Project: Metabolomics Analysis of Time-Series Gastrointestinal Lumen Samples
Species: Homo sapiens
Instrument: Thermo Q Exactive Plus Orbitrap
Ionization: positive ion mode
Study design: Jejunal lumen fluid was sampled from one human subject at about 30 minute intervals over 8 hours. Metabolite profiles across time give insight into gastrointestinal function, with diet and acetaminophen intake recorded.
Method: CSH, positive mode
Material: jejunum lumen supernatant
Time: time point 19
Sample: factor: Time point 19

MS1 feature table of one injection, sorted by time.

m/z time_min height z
157.9912 7.16 9.5e4 -
950.8058 7.16 9.1e4 1
198.1350 7.16 8.5e4 -
196.1810 7.17 1.7e5 -
164.1370 7.17 9.3e4 -
168.1237 7.17 8.9e4 -
463.4502 7.18 4.2e5 1
297.2632 7.18 1.4e5 -
232.1151 7.18 9.2e4 -
196.1599 7.19 1.8e5 -
469.3311 7.19 1.2e5 -
955.7620 7.19 8.8e4 -
260.0948 7.20 8.8e4 -
416.3752 7.21 1.0e5 -
927.7301 7.22 3.0e5 1
140.0688 7.22 1.4e5 -
922.7733 7.22 1.0e5 -
805.5530 7.22 8.5e4 -
304.2622 7.22 1.5e5 -
302.1417 7.22 1.3e5 -
292.2271 7.22 1.1e5 -
228.1971 7.22 9.1e4 -
431.2399 7.22 8.9e4 -
734.8262 7.22 8.5e4 -
644.8506 7.23 8.9e4 -
196.2221 7.24 9.0e4 -
196.1807 7.25 1.6e5 -
281.2681 7.25 1.1e5 -
196.1219 7.25 9.9e4 -
170.1182 7.25 9.9e4 -
214.1266 7.25 1.0e5 -
381.2999 7.25 1.0e5 -
214.0579 7.25 9.0e4 -
217.0989 7.25 8.1e4 -
195.1865 7.26 1.3e5 -
385.3805 7.26 1.3e5 -
336.2313 7.26 8.8e4 -
712.8385 7.26 8.8e4 -
140.1269 7.26 8.6e4 -
786.8428 7.26 8.2e4 -
698.2573 7.28 1.9e5 1
196.1814 7.29 1.5e5 -
196.2200 7.30 1.1e5 -
196.1189 7.31 1.1e5 -
122.0969 7.31 1.0e5 -
346.8824 7.32 1.5e5 -
217.0989 7.32 8.5e4 -
142.0010 7.32 8.3e4 -
432.2400 7.33 9.0e4 -
198.1341 7.33 8.9e4 -
695.7244 7.33 8.3e4 -
414.8698 7.34 1.4e5 -
230.1413 7.34 9.3e4 -
172.1339 7.34 8.5e4 -
446.9049 7.34 8.4e4 -
593.6006 7.35 4.5e5 1
529.4635 7.35 4.1e5 1
615.5824 7.35 2.6e5 1
638.6587 7.35 1.9e5 1
680.7055 7.35 1.7e5 1
687.4987 7.35 1.4e5 -
214.1167 7.35 1.3e5 -
473.4013 7.35 9.8e4 -
381.2998 7.35 9.1e4 -
142.0044 7.35 4.2e5 -
666.5697 7.35 3.5e5 1
694.6016 7.35 2.8e5 1
694.7211 7.35 1.3e5 -
482.8583 7.35 8.6e4 -
284.9114 7.36 1.5e5 -
142.9968 7.37 3.0e5 -
397.3806 7.37 1.2e5 -
239.1497 7.37 1.1e5 -
196.1808 7.38 1.5e5 -
140.9977 7.38 9.2e4 -
214.0367 7.38 3.8e5 -
334.2367 7.38 1.5e5 -
447.9058 7.38 1.0e5 -
268.2278 7.39 8.3e4 -
210.0591 7.40 1.3e5 -
218.1524 7.40 1.3e5 -
415.2129 7.40 9.1e4 -
213.2287 7.41 1.5e5 -
692.8371 7.41 1.2e5 -
214.1450 7.41 5.1e5 -
142.1596 7.41 1.3e5 -
200.1928 7.42 1.8e5 -
157.0842 7.42 8.3e4 -
667.5306 7.43 3.9e5 1
369.3528 7.43 2.0e5 -
662.5745 7.44 1.2e5 -
422.3282 7.44 1.2e5 -
690.6056 7.44 1.2e5 1
196.1566 7.44 8.8e4 -
237.0769 7.44 1.6e5 -
196.2221 7.44 1.0e5 -
158.0649 7.44 8.1e4 -
321.2609 7.45 1.2e5 -
214.0293 7.46 2.5e5 -
805.5530 7.46 1.1e5 -
199.1814 7.47 1.1e5 -
534.8747 7.50 2.2e5 -
291.2442 7.50 1.3e5 -
142.1596 7.50 1.1e5 -
537.3962 7.50 8.7e4 -
214.0645 7.50 1.6e5 -
160.0150 7.50 1.2e5 -
228.1970 7.50 1.0e5 -
600.8477 7.50 9.6e4 -
702.8095 7.52 9.5e4 -
718.8550 7.52 8.8e4 -
232.1150 7.53 9.9e4 -
264.9297 7.53 9.8e4 -
214.0303 7.54 5.1e5 -
214.1165 7.54 1.7e5 -
297.2631 7.54 1.4e5 -
412.8550 7.54 9.9e4 -
880.8496 7.54 1.4e5 -
228.2336 7.54 8.7e4 -
532.8602 7.56 1.2e5 -
214.0714 7.57 3.0e5 -
284.9114 7.57 1.4e5 -
158.0198 7.57 1.1e5 -
149.0603 7.57 8.2e4 -
685.5403 7.57 2.1e5 1
214.0679 7.57 1.8e5 -
626.3512 7.57 1.1e5 -
718.8553 7.57 9.0e4 -
701.5142 7.57 8.2e4 -
227.2075 7.58 1.2e5 -
257.1693 7.58 8.4e4 -
680.5847 7.59 1.6e5 1
342.8703 7.60 9.1e4 -
242.9265 7.60 8.7e4 -
196.1601 7.61 1.7e5 -
196.1206 7.61 1.2e5 -
576.5374 7.61 8.9e4 -
186.0451 7.61 8.4e4 -
859.2549 7.61 8.3e4 -
614.5744 7.62 1.3e5 1
197.1682 7.62 1.1e5 -
621.5370 7.63 1.0e5 -
214.0613 7.63 9.3e4 -
211.1945 7.64 2.1e5 -
220.0519 7.64 1.8e5 -
213.2328 7.64 8.6e4 -
192.1392 7.64 2.1e5 -
198.1967 7.64 1.4e5 -
214.9536 7.64 1.1e5 -
310.2389 7.64 1.0e5 -
401.3753 7.64 9.2e4 -
157.9922 7.64 8.2e4 -
196.1809 7.65 1.6e5 -
210.0593 7.65 1.5e5 -
278.2492 7.65 8.5e4 -
228.2335 7.65 8.5e4 -
635.5036 7.66 2.2e5 1
414.8698 7.66 1.4e5 -
1009.8088 7.66 1.2e5 -
797.6299 7.66 9.2e4 -
198.2382 7.66 8.8e4 -
230.1414 7.67 9.5e4 -
167.0347 7.67 8.8e4 -
422.3281 7.69 2.0e5 -
645.5455 7.69 1.7e5 -
214.1178 7.69 1.3e5 -
138.0920 7.70 1.1e5 -
140.0687 7.71 1.0e5 -
196.1623 7.71 1.6e5 -
158.0198 7.71 1.2e5 -
164.1370 7.71 1.0e5 -
196.2223 7.72 8.7e4 -
624.8505 7.73 8.7e4 -
152.9477 7.74 8.3e4 -
744.8543 7.74 1.0e5 -
670.6144 7.75 1.3e5 -
232.1150 7.75 9.2e4 -
198.1776 7.76 2.9e5 -
436.3290 7.76 1.7e5 -
180.1028 7.76 1.4e5 -
805.5533 7.76 1.1e5 -
143.1549 7.76 1.1e5 -
422.8838 7.77 1.5e5 -
199.1838 7.77 9.3e4 -
228.1972 7.77 9.0e4 -
589.5201 7.77 8.5e4 -
197.1680 7.77 1.2e5 -
702.8659 7.77 9.5e4 -
196.1809 7.79 1.5e5 -
644.5943 7.80 1.4e5 1
332.2211 7.80 9.0e4 -
955.7621 7.80 1.2e5 -
215.1516 7.80 9.0e4 -
592.8334 7.80 8.8e4 -
132.1388 7.81 9.2e4 -
312.2550 7.81 9.0e4 -
684.6321 7.82 3.3e5 1
692.8372 7.82 1.7e5 -
699.6507 7.82 1.3e5 -
160.0317 7.82 9.2e4 -
